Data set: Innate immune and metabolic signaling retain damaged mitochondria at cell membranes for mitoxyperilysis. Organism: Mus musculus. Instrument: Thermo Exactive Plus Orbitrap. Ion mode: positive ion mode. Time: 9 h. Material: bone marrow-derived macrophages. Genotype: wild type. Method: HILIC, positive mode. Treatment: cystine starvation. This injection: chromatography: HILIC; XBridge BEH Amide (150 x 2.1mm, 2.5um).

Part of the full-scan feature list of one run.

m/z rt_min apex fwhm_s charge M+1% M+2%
292.1017 14.39 2.5e6 16 1 14 -
192.0653 14.39 1.4e6 11 - - -
801.9728 14.39 1.1e6 16 2 74 -
678.9000 14.39 9.8e5 11 2 84 -
770.9171 14.39 8.3e5 11 2 89 -
136.0755 14.39 7.7e5 11 - - -
750.9204 14.39 7.5e5 11 2 88 -
781.9078 14.39 7.4e5 9 2 66 -
520.5077 14.39 4.5e5 9 - - -
786.8857 14.39 4.5e5 9 - - -
700.5691 14.39 4.5e5 11 - - -
86.0751 14.39 4.0e5 9 - - -
778.9006 14.39 3.5e5 14 2 91 -
812.9631 14.39 3.4e5 16 - - -
84.0443 14.39 2.4e5 16 - - -
433.2465 14.42 1.3e6 9 - - -
263.1382 14.42 1.2e6 18 1 14 -
87.0933 14.42 1.0e6 11 - - -
132.1413 14.42 1.0e6 14 - - -
168.0652 14.42 1.0e6 14 - - -
126.0548 14.42 9.6e5 14 - - -
86.1171 14.42 6.5e5 9 - - -
815.9858 14.42 5.6e5 18 2 67 -
825.9730 14.42 4.6e5 14 - - -
373.2433 14.42 4.5e5 11 - - -
154.0835 14.42 3.4e5 11 - - -
115.0753 14.42 3.3e5 16 - - -
682.5586 14.42 3.2e5 9 - - -
94.0650 14.42 2.8e5 9 - - -
191.0482 14.42 2.7e5 16 - - -
121.0282 14.42 2.6e5 23 - - -
538.5184 14.42 2.4e5 9 - - -
223.0137 14.42 2.3e5 14 - - -
102.0993 14.42 2.2e5 25 - - -
223.9977 14.46 2.6e6 11 - - -
222.0967 14.46 2.2e6 11 - - -
129.1385 14.46 2.2e6 23 - - -
133.0988 14.46 2.1e6 11 - - -
144.0653 14.46 1.8e6 14 - - -
221.9973 14.46 1.6e6 11 - - -
302.2064 14.46 1.4e6 14 1 14 -
248.0420 14.46 1.2e6 14 - - -
355.0918 14.46 1.0e6 9 - - -
263.0236 14.46 8.1e5 11 - - -
369.1505 14.46 6.9e5 11 - - -
158.1649 14.46 6.8e5 27 - - -
294.2265 14.46 6.6e5 9 - - -
357.0876 14.46 5.8e5 9 - - -
250.0374 14.46 5.3e5 14 - - -
225.9934 14.46 5.2e5 11 - - -
176.0655 14.46 3.8e5 9 - - -
223.9945 14.46 3.8e5 7 - - -
353.0911 14.46 3.7e5 7 - - -
136.0213 14.46 3.4e5 33 - - -
227.9904 14.46 3.3e5 14 - - -
104.0705 14.46 3.3e5 30 - - -
69.0699 14.46 3.1e5 11 - - -
456.2804 14.46 3.1e5 9 - - -
100.0755 14.46 2.8e5 18 - - -
250.0609 14.46 2.7e5 16 - - -
269.0166 14.46 2.3e5 11 - - -
73.0647 14.46 2.3e5 18 - - -
169.0856 14.46 2.3e5 30 - - -
281.0979 14.46 2.3e5 9 - - -
301.1434 14.50 2.9e6 7 1 9 -
177.0433 14.50 2.0e6 12 - - -
118.0861 14.50 7.9e5 44 - - -
86.9085 14.50 6.6e5 9 - - -
85.0283 14.50 6.3e5 11 - - -
334.1748 14.50 5.1e5 11 - - -
90.0548 14.50 4.8e5 9 - - -
487.1772 14.50 4.2e5 9 - - -
267.0197 14.50 4.1e5 14 - - -
225.9950 14.50 3.7e5 11 - - -
245.0761 14.50 2.6e5 14 - - -
563.9416 14.50 2.6e5 58 - - -
266.0739 14.50 2.3e5 18 - - -
833.9566 14.50 2.3e5 16 - - -
429.2696 14.50 2.2e5 27 - - -
282.0478 14.54 2.2e6 9 - - -
334.1122 14.54 2.0e6 12 1 18 -
259.1467 14.54 1.9e6 9 - - -
84.9112 14.54 1.7e6 9 - - -
229.2269 14.54 6.2e5 9 - - -
113.0474 14.54 6.1e5 20 - - -
496.1652 14.54 4.6e5 12 - - -
360.9756 14.58 3.1e6 9 - - -
356.9814 14.58 1.9e6 9 - - -
733.9938 14.58 1.4e6 19 - - -
362.9727 14.58 1.3e6 7 - - -
731.9967 14.58 1.1e6 21 - - -
735.9909 14.58 1.1e6 17 - - -
199.9696 14.58 6.7e5 7 - - -
737.9880 14.58 6.6e5 7 - - -
197.9726 14.58 6.4e5 17 - - -
729.9996 14.58 5.8e5 19 - - -
330.0575 14.58 5.0e5 19 - - -
411.9817 14.58 4.2e5 17 - - -
413.9787 14.58 4.2e5 17 - - -
372.0679 14.58 3.2e5 12 - - -
739.9854 14.58 3.0e5 7 - - -
305.9753 14.58 2.7e5 17 - - -
415.9758 14.58 2.4e5 19 - - -
379.9078 14.62 2.1e6 14 - - -
381.9049 14.62 2.0e6 14 - - -
754.9220 14.62 1.7e6 14 - - -
752.9248 14.62 1.3e6 14 - - -
377.9107 14.62 1.1e6 14 - - -
383.9020 14.62 9.9e5 14 - - -
758.9163 14.62 8.1e5 14 - - -
91.9663 14.62 6.7e5 17 - - -
218.9017 14.62 4.8e5 12 - - -
220.8987 14.62 4.0e5 12 - - -
434.9082 14.62 3.5e5 10 - - -
320.7156 14.62 2.5e5 14 - - -
410.6221 14.65 2.2e6 10 - - -
775.8517 14.65 2.0e6 12 - - -
486.5522 14.65 1.9e6 10 - - -
340.6843 14.65 1.9e6 10 - - -
796.7813 14.65 1.9e6 10 - - -
412.6194 14.65 1.9e6 10 - - -
484.5549 14.65 1.8e6 10 - - -
777.8488 14.65 1.7e6 10 - - -
798.7785 14.65 1.7e6 10 - - -
773.8545 14.65 1.6e6 12 - - -
817.7110 14.65 1.6e6 10 - - -
794.7840 14.65 1.5e6 10 - - -
819.7081 14.65 1.4e6 10 - - -
400.8372 14.65 1.2e6 10 - - -
815.7139 14.65 1.2e6 10 - - -
488.5496 14.65 1.2e6 10 - - -
402.8343 14.65 1.1e6 12 - - -
800.7756 14.65 1.1e6 10 - - -
560.4841 14.65 1.1e6 10 - - -
838.6391 14.65 1.0e6 10 - - -
779.8460 14.65 1.0e6 12 - - -
408.6248 14.65 1.0e6 10 - - -
821.7053 14.65 9.8e5 10 - - -
414.6168 14.65 9.6e5 10 - - -
840.6361 14.65 9.6e5 10 - - -
558.4869 14.65 9.1e5 10 - - -
562.4814 14.65 8.8e5 10 - - -
266.7522 14.65 7.6e5 10 - - -
482.5576 14.65 7.5e5 10 - - -
836.6418 14.65 7.1e5 10 - - -
771.8574 14.65 7.0e5 10 - - -
792.7870 14.65 6.6e5 10 - - -
842.6334 14.65 6.5e5 10 - - -
190.8231 14.65 6.5e5 10 - - -
859.5687 14.65 6.3e5 10 - - -
398.8400 14.65 6.2e5 10 - - -
861.5659 14.65 6.1e5 10 - - -
404.8315 14.65 5.6e5 10 - - -
634.4162 14.65 5.6e5 10 - - -
421.7666 14.65 5.2e5 10 - - -
636.4134 14.65 4.9e5 10 - - -
802.7728 14.65 4.9e5 10 - - -
423.7637 14.65 4.8e5 10 - - -
490.5470 14.65 4.7e5 10 - - -
781.8431 14.65 4.7e5 10 - - -
857.5714 14.65 4.3e5 10 - - -
863.5631 14.65 4.0e5 10 - - -
342.6818 14.65 3.9e5 10 - - -
564.4788 14.65 3.9e5 10 - - -
882.4956 14.65 3.8e5 10 - - -
708.3480 14.65 3.8e5 10 - - -
710.3452 14.65 3.7e5 10 - - -
632.4188 14.65 3.5e5 10 - - -
556.4896 14.65 3.2e5 10 - - -
712.3428 14.65 2.8e5 10 - - -
239.8309 14.65 2.7e5 10 - - -
884.4932 14.65 2.7e5 10 - - -
485.9144 14.65 2.5e5 10 - - -
453.8406 14.65 2.4e5 10 - - -
381.1662 14.65 2.4e5 10 - - -
241.8280 14.65 2.4e5 10 - - -
487.9117 14.65 2.4e5 10 - - -
419.7694 14.65 2.4e5 10 - - -
118.8889 14.65 2.3e5 10 - - -
441.1875 14.65 2.3e5 10 - - -
506.8438 14.65 2.3e5 10 - - -
756.9191 14.69 1.4e6 14 - - -
106.0861 14.69 9.7e5 9 - - -
760.9134 14.69 3.8e5 12 - - -
432.9110 14.69 3.7e5 10 - - -
79.9896 14.69 3.4e5 19 - - -
116.8916 14.69 3.3e5 12 - - -
462.5622 14.69 2.5e5 9 - - -
388.6291 14.69 2.4e5 12 - - -
313.1206 14.73 6.2e5 12 - - -
364.9697 14.73 2.8e5 19 - - -
93.9633 14.73 2.2e5 14 - - -
259.1467 14.77 1.7e6 9 - - -
260.0523 14.77 1.6e6 9 - - -
322.0537 14.77 7.6e5 9 - - -
170.0575 14.77 4.0e5 9 - - -
174.1123 14.77 2.9e5 12 - - -
336.0521 14.81 2.9e6 7 - - -
177.0433 14.81 2.7e6 7 - - -
222.0968 14.81 2.4e6 9 - - -
179.0403 14.81 2.4e6 7 - - -
713.0642 14.81 2.2e6 7 - - -
223.9977 14.81 2.2e6 9 - - -
144.0654 14.81 2.2e6 9 - - -
657.2329 14.81 1.9e6 9 - - -
168.0653 14.81 1.6e6 9 - - -
192.0686 14.81 1.6e6 12 - - -
265.0240 14.81 1.5e6 9 - - -
285.0461 14.81 1.4e6 7 - - -
248.0420 14.81 1.4e6 12 - - -
72.0807 14.81 1.2e6 9 - - -
126.0549 14.81 1.2e6 9 - - -
137.0456 14.81 1.2e6 12 - - -
353.1154 14.81 1.0e6 9 1 13 -
122.0810 14.81 9.6e5 12 - - -
147.1684 14.81 9.6e5 9 - - -
283.0491 14.81 9.2e5 7 - - -
709.0700 14.81 8.4e5 7 - - -
144.9820 14.81 7.8e5 28 - - -
287.0432 14.81 7.4e5 7 - - -
85.0284 14.81 7.0e5 9 - - -
70.0651 14.81 5.6e5 12 - - -
115.9573 14.81 5.5e5 12 - - -
250.0375 14.81 5.3e5 12 - - -
115.0752 14.81 5.2e5 9 - - -
267.0199 14.81 5.2e5 7 - - -
80.0494 14.81 5.1e5 7 - - -
300.1907 14.81 4.1e5 9 - - -
99.5121 14.81 3.9e5 30 - - -
90.0629 14.81 3.8e5 9 - - -
197.0005 14.81 3.8e5 19 - - -
116.0705 14.81 3.6e5 9 - - -
128.0704 14.81 3.5e5 12 - - -
158.1538 14.81 3.5e5 35 - - -
158.1650 14.81 3.5e5 9 - - -
146.9801 14.81 2.9e5 28 - - -
140.0017 14.81 2.7e5 53 - - -
104.0705 14.81 2.3e5 9 - - -
131.9297 14.85 1.1e6 16 - - -
172.9562 14.85 9.0e5 19 - - -
155.9740 14.85 8.5e5 19 - - -
153.0536 14.85 6.7e5 7 - - -
135.0299 14.85 6.1e5 7 - - -
136.0754 14.85 5.6e5 11 - - -
133.9266 14.85 4.0e5 16 - - -
174.9565 14.85 3.6e5 30 - - -
174.9532 14.85 3.3e5 16 - - -
133.9300 14.85 3.2e5 30 - - -
130.0499 14.85 2.9e5 9 - - -
111.0201 14.85 2.8e5 32 - - -
199.0010 14.85 2.6e5 23 - - -
249.1261 14.85 2.3e5 12 - - -
96.9217 14.89 8.0e5 26 - - -
244.0783 14.89 4.7e5 11 - - -
777.4836 14.93 1.5e6 7 - - -
775.4864 14.93 1.1e6 7 - - -
781.4777 14.93 7.1e5 7 - - -
773.4893 14.93 6.8e5 7 - - -
80.9668 14.93 4.7e5 7 - - -
662.5291 14.96 3.0e6 20 - - -
668.5203 14.96 2.7e6 20 - - -
186.9950 14.96 2.0e6 9 - - -
778.4447 14.96 2.0e6 20 - - -
612.5583 14.96 1.4e6 18 - - -
840.3968 14.96 1.4e6 20 - - -
670.5174 14.96 1.3e6 18 - - -
842.3938 14.96 1.2e6 20 - - -
838.3997 14.96 1.1e6 20 - - -
544.6162 14.96 1.0e6 20 - - -
898.3562 14.96 8.5e5 20 - - -
496.6424 14.96 7.6e5 20 - - -
896.3590 14.96 7.1e5 20 - - -
438.6837 14.96 5.3e5 20 - - -
836.4027 14.96 5.0e5 20 - - -
730.4725 14.96 4.1e5 18 - - -
846.3879 14.96 3.2e5 18 - - -
614.5553 14.96 3.1e5 16 - - -
209.0781 14.96 2.5e5 11 - - -
262.1052 15.00 2.1e6 16 1 12 34
112.1119 15.00 1.4e6 14 - - -
209.1144 15.00 5.4e5 14 - - -
213.1457 15.00 4.2e5 76 - - -
202.0846 15.00 3.9e5 14 - - -
147.1621 15.00 3.4e5 9 - - -
215.2226 15.00 2.8e5 21 - - -
185.0477 15.04 4.9e5 16 - - -
168.1469 15.04 4.8e5 14 - - -
261.1374 15.04 2.7e5 11 - - -
84.0806 15.04 2.4e5 14 - - -
436.6866 15.12 2.9e6 23 - - -
724.4810 15.12 2.8e6 20 - - -
319.1627 15.12 1.8e6 14 1 11 36
259.1419 15.12 8.8e5 14 - - -
225.2045 15.12 6.9e5 14 - - -
844.3910 15.12 6.6e5 20 - - -
783.4374 15.12 4.2e5 11 - - -
546.6132 15.16 2.8e6 20 - - -
550.6074 15.16 2.7e6 23 - - -
494.6455 15.16 2.7e6 23 - - -
722.4840 15.16 2.4e6 20 - - -
726.4782 15.16 1.9e6 20 - - -
786.4331 15.16 1.8e6 20 - - -
552.6045 15.16 1.4e6 20 - - -
720.4868 15.16 1.4e6 20 - - -
243.0728 15.16 1.2e6 23 - - -
728.4752 15.16 1.0e6 18 - - -
378.7279 15.16 8.4e5 23 - - -
202.8559 15.16 8.2e5 23 - - -
788.4300 15.16 7.3e5 20 - - -
245.0890 15.16 5.3e5 9 - - -
776.4472 15.16 4.7e5 20 - - -
554.6002 15.16 4.4e5 18 - - -
718.4898 15.16 4.1e5 18 - - -
245.0697 15.16 3.9e5 23 - - -
123.9713 15.16 2.8e5 9 - - -
185.1402 15.16 2.6e5 34 - - -
80.9556 15.16 2.4e5 7 - - -
476.9039 15.16 2.2e5 18 - - -
688.5695 15.19 3.0e6 11 - - -
690.5665 15.19 2.9e6 11 - - -
260.8140 15.19 2.8e6 23 - - -
806.4835 15.19 2.3e6 11 - - -
748.5243 15.19 2.2e6 11 - - -
686.5724 15.19 2.2e6 11 - - -
746.5288 15.19 2.0e6 20 - - -
804.4865 15.19 1.9e6 18 - - -
634.6058 15.19 1.7e6 11 - - -
568.6597 15.19 1.6e6 11 - - -
744.5315 15.19 1.5e6 11 - - -
750.5214 15.19 1.5e6 11 - - -
692.5635 15.19 1.4e6 11 - - -
576.6479 15.19 1.4e6 11 - - -
626.6176 15.19 1.3e6 11 - - -
808.4808 15.19 1.2e6 20 - - -
142.9004 15.19 1.2e6 23 - - -
802.4894 15.19 8.9e5 18 - - -
320.7694 15.19 8.4e5 20 - - -
810.4777 15.19 8.0e5 9 - - -
694.5606 15.19 7.8e5 7 - - -
752.5186 15.19 7.4e5 9 - - -
267.0708 15.19 6.0e5 11 - - -
864.4416 15.19 5.4e5 18 - - -
636.6028 15.19 5.4e5 11 - - -
213.1094 15.19 5.3e5 81 - - -
185.0484 15.19 5.2e5 34 - - -
265.9985 15.19 4.1e5 20 - - -
500.6802 15.19 3.2e5 7 - - -
800.4920 15.19 2.9e5 11 - - -
812.4737 15.19 2.8e5 11 - - -
257.1716 15.19 2.8e5 25 - - -
262.8112 15.19 2.8e5 20 - - -
860.4470 15.19 2.5e5 18 - - -
384.7627 15.19 2.5e5 7 - - -
868.4352 15.19 2.3e5 18 - - -
712.6141 15.23 2.6e6 7 - - -
714.6110 15.23 2.0e6 7 - - -
710.6171 15.23 2.0e6 7 - - -
770.5719 15.23 1.8e6 7 - - -
772.5689 15.23 1.7e6 7 - - -
342.8167 15.23 1.6e6 9 - - -
828.5313 15.23 1.5e6 7 - - -
830.5284 15.23 1.4e6 7 - - -
518.6899 15.23 1.3e6 9 - - -
768.5748 15.23 1.3e6 7 - - -
460.7311 15.23 1.1e6 11 - - -
208.8906 15.23 9.7e5 7 - - -
826.5339 15.23 9.6e5 7 - - -
716.6083 15.23 9.5e5 7 - - -
832.5251 15.23 9.3e5 7 - - -
774.5660 15.23 9.1e5 7 - - -
888.4860 15.23 8.3e5 7 - - -
886.4890 15.23 8.2e5 7 - - -
284.8583 15.23 7.7e5 7 - - -
402.7723 15.23 6.9e5 9 - - -
890.4833 15.23 6.4e5 7 - - -
297.0812 15.23 6.4e5 11 - - -
708.6199 15.23 5.5e5 7 - - -
324.8071 15.23 5.5e5 7 - - -
80.9285 15.23 5.2e5 16 - - -
275.0994 15.23 4.7e5 9 - - -
121.9742 15.23 4.5e5 23 - - -
382.7656 15.23 4.1e5 9 - - -
522.7275 15.23 3.9e5 7 - - -
440.7241 15.23 3.4e5 9 - - -
264.8517 15.23 3.3e5 7 - - -
322.8100 15.23 3.2e5 7 - - -
766.5775 15.23 3.2e5 7 - - -
776.5629 15.23 3.1e5 11 - - -
157.9745 15.23 2.9e5 25 - - -
251.9802 15.23 2.6e5 11 - - -
227.1249 15.23 2.4e5 27 - - -
309.9382 15.23 2.2e5 7 - - -
164.9477 15.27 3.0e6 11 - - -
306.9057 15.27 1.8e6 7 - - -
232.9347 15.27 1.8e6 9 - - -
388.9086 15.27 1.4e6 7 - - -
244.0785 15.27 9.7e5 9 - - -
338.1075 15.27 5.4e5 9 - - -
369.9829 15.27 5.2e5 11 - - -
336.9113 15.27 4.9e5 16 - - -
